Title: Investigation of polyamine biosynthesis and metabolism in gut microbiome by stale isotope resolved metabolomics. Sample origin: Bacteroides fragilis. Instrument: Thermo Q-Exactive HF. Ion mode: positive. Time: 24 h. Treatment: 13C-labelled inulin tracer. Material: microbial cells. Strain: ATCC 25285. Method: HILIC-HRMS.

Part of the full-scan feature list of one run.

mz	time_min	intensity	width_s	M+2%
246.145	9.23	2.4e5	12	-
347.156	9.24	8.4e5	13	-
526.262	9.24	3.3e5	15	-
333.064	9.25	1.0e6	13	-
83.061	9.25	6.4e5	13	-
268.103	9.25	4.2e5	18	-
417.246	9.25	3.0e5	13	-
166.098	9.25	2.4e5	11	-
131.990	9.25	2.3e5	8	-
664.117	9.26	9.2e5	12	-
718.824	9.26	6.1e5	12	-
90.053	9.26	4.4e5	7	-
287.172	9.26	2.4e5	14	-
329.182	9.26	2.3e5	20	-
348.140	9.28	4.9e5	11	-
59.061	9.30	1.3e6	9	-
123.056	9.30	7.3e5	18	-
218.133	9.30	3.2e5	12	-
334.067	9.30	2.7e5	9	-
130.050	9.30	1.0e6	5	-
413.209	9.30	2.6e5	9	-
479.552	9.32	3.3e5	15	-
246.117	9.32	2.6e5	13	-
259.093	9.33	2.0e6	12	-
108.056	9.33	9.1e5	10	-
180.033	9.33	6.0e5	18	-
481.227	9.33	2.2e5	4	-
136.062	9.33	5.0e5	16	-
247.093	9.33	2.2e5	19	-
59.061	9.34	1.4e6	6	-
189.124	9.34	1.3e6	14	-
208.616	9.34	1.2e6	12	-
479.886	9.34	2.8e5	16	-
362.156	9.34	2.7e5	10	-
408.234	9.34	2.6e5	14	-
84.045	9.35	2.4e5	13	-
222.043	9.35	2.3e5	12	-
470.738	9.37	1.3e6	16	-
416.225	9.37	1.2e6	14	-
209.118	9.37	2.2e5	12	-
